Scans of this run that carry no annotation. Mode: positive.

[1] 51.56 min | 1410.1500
125.000  566
184.073  9999
185.077  2119
186.078  1111

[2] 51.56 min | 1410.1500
703.790  4052
704.849  9999
705.820  9477
706.810  4453
707.749  613
886.850  1306
887.939  5331
888.940  8100
889.909  5400
890.898  969

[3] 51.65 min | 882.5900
298.121  2407
627.842  2719
694.602  1944
764.688  1638
823.051  2512
823.771  1656
824.908  1638
834.020  1963
850.817  4362
864.905  9999

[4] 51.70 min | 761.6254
282.150  1098
333.346  894
449.498  1056
523.702  640
576.804  9999
620.856  1618
700.070  780
702.800  1312
703.958  1822
743.838  856

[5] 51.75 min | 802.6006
184.130  7826
503.679  856
547.692  879
603.732  9892
617.774  2463
619.775  1878
743.730  9999
744.866  1037
770.910  868
784.878  4934

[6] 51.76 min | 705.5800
125.000  220
184.073  9999
185.077  2566
186.078  1045

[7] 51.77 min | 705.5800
184.103  9999
185.062  3171
186.081  906
686.746  1086
687.807  1308

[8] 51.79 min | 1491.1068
703.879  5678
733.775  7997
759.014  4733
761.042  4943
787.290  6576
787.994  6454
788.999  5991
969.977  5624
971.060  9999
972.148  9203

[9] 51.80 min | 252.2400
113.118  3105
152.186  461
156.001  251
180.915  9999
192.220  289
225.050  207

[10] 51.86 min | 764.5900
184.189  220
577.753  1433
578.749  1722
579.750  9999
623.842  552
706.800  5351

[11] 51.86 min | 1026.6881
522.774  2165
540.725  9999
541.466  229
702.849  2524
864.819  4458

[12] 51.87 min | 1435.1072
706.784  8910
707.765  3069
720.835  1322
721.801  538
730.770  9999
731.780  3640
744.799  1352
889.871  546
913.885  574
914.901  636

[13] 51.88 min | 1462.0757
706.764  8881
707.754  2588
720.793  1454
730.774  756
731.802  1208
732.863  866
756.806  9999
757.802  3960
770.822  1412
889.863  600

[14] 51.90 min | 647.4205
479.234  1344
535.297  7485
591.359  9999
647.422  5727

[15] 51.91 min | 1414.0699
706.765  9301
707.738  9999
708.735  2057
720.772  1301
721.764  1457
722.766  274
889.798  528
890.829  721
891.858  219
1354.341  470

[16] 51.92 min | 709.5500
125.000  590
184.073  9999
185.077  3310
186.078  2106
187.081  263

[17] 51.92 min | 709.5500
184.166  9999
185.122  3396
186.144  1897

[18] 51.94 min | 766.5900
95.086  552
146.982  5527
184.073  9999
326.383  542
377.063  574
561.486  1780
583.471  4350
645.674  622
707.470  1028
753.600  696

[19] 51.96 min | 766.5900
184.154  370
579.861  731
580.754  495
581.837  1110
583.672  1415
625.796  554
707.752  9999
708.813  6659
748.816  420
749.794  804

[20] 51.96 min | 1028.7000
523.774  1750
524.738  2385
540.757  6674
541.754  7865
542.686  9999
702.774  1294
703.906  2379
704.859  2863
865.938  1924
866.893  7211

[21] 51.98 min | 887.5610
182.054  859
184.073  9999
253.123  829
283.020  2155
287.236  1106
323.007  724
341.306  1971
574.180  709
724.564  861
748.582  776

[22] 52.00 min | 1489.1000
706.783  8622
707.783  2905
720.818  1172
782.872  9999
783.835  4221
796.841  1538
797.858  568
889.887  563
965.926  566
1429.428  501

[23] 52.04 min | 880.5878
517.493  5895
556.826  9999
625.684  8487
706.867  5278
718.842  8585
798.088  4954
822.305  7219
849.010  5643
862.010  5436
863.014  9337

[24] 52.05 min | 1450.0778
706.812  8759
707.489  481
720.770  1399
744.792  9999
745.955  395
758.827  1411
889.917  503
927.942  720
930.003  217
1391.443  499

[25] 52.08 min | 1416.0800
125.000  415
184.073  9999
185.077  2134
186.078  1079
708.544  206

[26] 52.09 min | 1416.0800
706.806  4182
707.798  9740
708.761  9999
709.758  5122
710.758  792
721.782  1371
722.783  1680
723.787  734
891.875  671
1356.204  706

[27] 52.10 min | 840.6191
184.161  1753
227.285  752
654.878  864
655.828  9999
707.835  3139
708.926  3112
709.818  6889
782.826  2536
808.980  621
822.752  1932

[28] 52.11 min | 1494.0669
706.807  9999
707.865  5117
708.860  1207
784.876  1496
786.017  1960
786.957  6181
787.877  6689
788.914  6625
800.859  1352
801.834  1780

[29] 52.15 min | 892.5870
506.990  2978
603.802  4475
706.856  8490
707.890  5107
710.008  2920
725.909  3503
833.014  4477
861.052  4743
875.025  9999
875.991  5849

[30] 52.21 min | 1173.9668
253.026  2695
259.860  2502
450.439  2922
468.551  2697
706.719  9999
890.935  3320
949.983  3095
1012.257  5229
1130.170  2737
1156.494  2883

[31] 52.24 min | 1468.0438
706.776  9667
707.791  6962
708.826  1514
720.756  1611
759.826  1448
760.819  7280
761.822  9023
762.828  9999
775.881  1255
776.925  1815

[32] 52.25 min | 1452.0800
706.716  7094
707.759  8412
708.739  2092
720.756  1010
721.777  1064
744.784  7846
745.787  9999
746.800  3208
758.936  1388
759.810  1636

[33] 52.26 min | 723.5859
102.091  1106
184.073  9999
184.169  2044
185.077  815
302.196  1680
340.321  7768
366.337  478
583.468  479
623.499  1957
723.588  9106

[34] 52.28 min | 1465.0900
706.783  5156
707.797  8832
708.782  5663
721.804  1398
756.807  4982
757.811  9999
758.791  8017
759.818  1498
771.815  1481
772.881  1070

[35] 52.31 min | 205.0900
145.184  919
149.051  9999
163.093  2666
164.016  2932
175.866  235
188.239  4777
190.056  226

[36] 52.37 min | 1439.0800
706.810  9535
707.799  4094
708.792  756
720.851  1466
721.840  691
730.831  679
731.859  1317
732.825  9999
733.812  3740
746.844  1642

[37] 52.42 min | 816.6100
184.114  4260
561.685  329
629.801  923
630.841  1540
631.794  9999
731.862  262
758.874  224
798.790  868

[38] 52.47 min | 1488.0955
706.774  2395
731.989  842
732.812  8393
746.739  1402
756.782  9999
757.802  942
770.764  1166
782.787  3305
939.849  614
1429.297  664

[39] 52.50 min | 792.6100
146.981  319
184.073  9999
185.077  1411
186.077  579
233.069  1935
234.072  375
368.668  260
650.435  255
650.630  262
774.611  287

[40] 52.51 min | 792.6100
184.144  1653
604.784  1409
605.858  5790
606.852  3047
607.780  9999
651.807  1382
707.829  1272
733.840  2849
734.884  1422
774.849  6694

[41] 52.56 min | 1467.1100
732.871  5483
733.844  9999
734.815  6865
735.813  1022
746.856  782
747.851  1359
748.852  1015
916.939  549
917.933  464
1407.437  523

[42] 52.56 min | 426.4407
217.268  1967
253.193  1820
299.108  2967
369.429  2502
371.387  3450
380.755  5824
381.788  3211
396.663  9999
398.655  2230
410.405  5147

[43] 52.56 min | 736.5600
125.000  246
184.073  9999
185.077  4079
186.077  4465
187.081  1037
736.570  349

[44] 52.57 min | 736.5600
184.140  9999
185.169  3923
186.134  4450
187.030  1495
187.949  482
595.758  2193
677.780  307
693.661  1653
718.734  509

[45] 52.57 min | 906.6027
287.105  3076
609.754  3286
629.793  3376
646.820  2783
721.819  3562
847.956  3117
848.962  2824
888.205  5063
889.014  9999
890.364  3271

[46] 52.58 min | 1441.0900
706.768  5761
707.743  8442
708.730  5781
709.750  1001
721.756  1296
732.764  5082
733.774  9999
734.770  7016
747.768  1529
1381.423  1067

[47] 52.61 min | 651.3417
322.181  3608
593.646  205
594.646  241
595.532  635
632.908  950
633.888  2232
634.514  9999

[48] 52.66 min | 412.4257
282.271  2029
301.317  9999
314.673  3569
337.417  2297
349.398  3447
353.404  3925
357.436  5507
393.702  3034
396.395  2654
403.000  2934

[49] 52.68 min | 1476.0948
732.737  9120
733.717  514
743.900  409
744.826  9999
746.765  1439
758.846  1304
915.846  673
927.872  640
1109.914  420
1417.453  527

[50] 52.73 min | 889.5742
605.503  770
629.721  9999
706.892  697
733.653  259
756.924  318
758.819  1214
831.157  390
844.896  331
857.958  692
871.787  2213

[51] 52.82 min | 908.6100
584.783  9999
603.838  2477
722.745  1681
732.876  2195
746.265  1593
848.907  1554
867.825  1765
876.949  1918
891.193  2314
892.030  2086

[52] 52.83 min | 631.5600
175.206  1926
269.313  1089
345.426  5778
346.417  9999
347.405  6196
556.840  861
557.837  1906
575.788  1740
595.963  934
613.885  3570

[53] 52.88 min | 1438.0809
706.003  564
706.796  8544
720.765  1193
732.773  9999
733.795  435
746.814  1653
889.961  594
915.909  745
1379.354  460

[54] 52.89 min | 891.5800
548.850  799
607.513  1365
629.914  1448
630.907  3806
631.803  9999
761.015  1274
833.924  1269
859.927  7636
873.700  4384
874.624  1028

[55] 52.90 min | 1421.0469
689.868  507
690.779  9999
691.791  289
704.859  1036
732.785  7734
733.763  546
746.820  1808
873.957  494
916.017  884
1363.393  666

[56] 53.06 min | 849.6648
117.139  9999
118.142  1289
184.073  6015
227.200  499
255.231  340

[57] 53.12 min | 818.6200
121.976  352
124.999  614
142.124  417
184.073  9999
185.077  1178
233.068  1062
246.091  351
308.887  358
323.360  357
388.197  334

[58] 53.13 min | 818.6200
184.071  2021
518.491  1256
631.790  939
633.808  3198
732.821  3132
733.806  9999
758.798  956
759.851  1003
760.775  1220
800.762  1921

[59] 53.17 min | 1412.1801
705.853  8471
706.855  9999
707.807  2732
719.886  273
720.892  428
888.375  439
889.028  3652
889.956  6205
890.936  2352

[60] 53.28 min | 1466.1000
706.792  1350
732.775  8647
733.767  9999
734.729  2066
746.794  1160
747.783  1396
759.782  1957
760.773  1276
942.902  1686
943.887  1517

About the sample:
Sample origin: Homo sapiens
MS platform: LTQ Orbitrap Velos
Material: primary human airway epithelial cells
Method: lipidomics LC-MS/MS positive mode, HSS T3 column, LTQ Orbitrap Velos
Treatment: mock infection
Time: 48 h
Data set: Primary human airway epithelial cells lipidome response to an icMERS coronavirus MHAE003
